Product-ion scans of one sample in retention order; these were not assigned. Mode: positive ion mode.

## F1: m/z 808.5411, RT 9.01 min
strong (>30%): 211.1344
medium (5-30%): 210.1271 212.1384 552.5356
weak (<5%): 123.1149 145.0612 166.0759 197.1297 210.2120 323.0801 355.2775 355.9815 375.2359 395.2899 439.2683 523.0979 534.5309 557.6984 637.5367

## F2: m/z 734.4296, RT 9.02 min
strong (>30%): 211.1350
medium (5-30%): 210.1282 212.1384
weak (<5%): 184.0727

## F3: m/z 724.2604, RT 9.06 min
strong (>30%): 683.2368 684.2396 685.2325
medium (5-30%): 101.0720 667.2053 686.2363
weak (<5%): 605.1618 627.1699 668.2115 669.2043 677.2261 687.2459 701.2493

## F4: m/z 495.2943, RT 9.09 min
strong (>30%): 211.1342
medium (5-30%): 197.1267 210.1283 212.1362 261.1130
weak (<5%): 143.0025 173.1348 184.0929 184.8897 203.9662 249.1090 262.1158 286.7722 327.1922 408.4267 421.7933 441.2490 441.8069 471.2547 473.2523 473.2935 493.4073

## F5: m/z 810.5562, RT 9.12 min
strong (>30%): 211.1344
medium (5-30%): 184.0751 210.1355 212.1389 395.3017 552.5321 553.5347
weak (<5%): 86.0988 210.1865 286.8286 290.0801 300.2559 318.0706 323.1819 326.2985 337.1060 413.3104 474.3108 507.3450 553.6060 561.4719 570.7587

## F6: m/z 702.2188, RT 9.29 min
strong (>30%): 223.0642 225.0441 285.0119 299.0638 355.0729 356.0699 359.0309
medium (5-30%): 167.0573 184.0741 224.0663 266.9999 281.0515 297.0850 300.0644 303.0199 341.0205 357.0709 360.0297 361.0204 371.1050 373.0863 429.0859

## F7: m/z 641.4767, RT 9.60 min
strong (>30%): 641.4764
medium (5-30%): 282.2821 347.2211 622.6147 639.4600
weak (<5%): 121.1075 145.0628 151.1108 163.1531 180.1152 227.0993 235.1346 258.9257 264.2672 265.2775 273.0423 283.2572 318.3060 336.8960 371.1534 604.6502 639.4145

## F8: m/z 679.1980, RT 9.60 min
strong (>30%): 142.9395
medium (5-30%): 81.0731 109.1270 144.9329 160.9481 164.9181 186.9865 189.1067 207.1021 212.1428 218.8870 264.8486 292.2747 333.2715 367.9278 471.2256 518.6147 538.5134 611.4943 614.7529 660.2254 677.4980

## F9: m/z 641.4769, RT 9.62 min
strong (>30%): 639.4575 641.4789
medium (5-30%): 109.1044 110.1049 123.1205 136.0519 163.1112 223.1990 235.1316 264.2689 264.8513 265.2766 279.2297 282.2817 283.2680 289.1577 342.3339 347.2202 355.2487 622.6258 623.6119
weak (<5%): 247.2536

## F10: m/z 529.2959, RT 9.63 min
strong (>30%): 142.9387
medium (5-30%): 125.0975 175.1511 182.0956 184.8874 191.9036 199.0950 204.9986 242.8544 251.1686 289.1042 318.0540 345.8430 347.9108 356.9255 362.0276 388.1233 399.1512 472.3393 475.4610

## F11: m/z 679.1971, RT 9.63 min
strong (>30%): 142.9397
medium (5-30%): 107.9698 160.9490 175.0743 177.0036 235.1670 264.8463 271.0988 279.2363 284.8136 288.0939 298.8771 311.0752 339.2928 353.7615 369.3504 397.2325 427.2903 509.2634 538.5203 643.4383 677.4302

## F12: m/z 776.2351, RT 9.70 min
strong (>30%): 223.0638 299.0633 355.0711 359.0322 371.1031
medium (5-30%): 149.0516 167.0580 225.0457 281.0525 285.0089 297.0818 300.0608 301.0581 303.0239 341.0180 356.0736 357.0690 360.0279 372.1017 373.0876 415.0364 429.0911

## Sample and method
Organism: Mus musculus
Instrument: impact
Health: healthy
Material: caecum tissue
Method: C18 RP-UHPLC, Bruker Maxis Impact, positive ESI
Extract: methanol-water (1:1)
Study: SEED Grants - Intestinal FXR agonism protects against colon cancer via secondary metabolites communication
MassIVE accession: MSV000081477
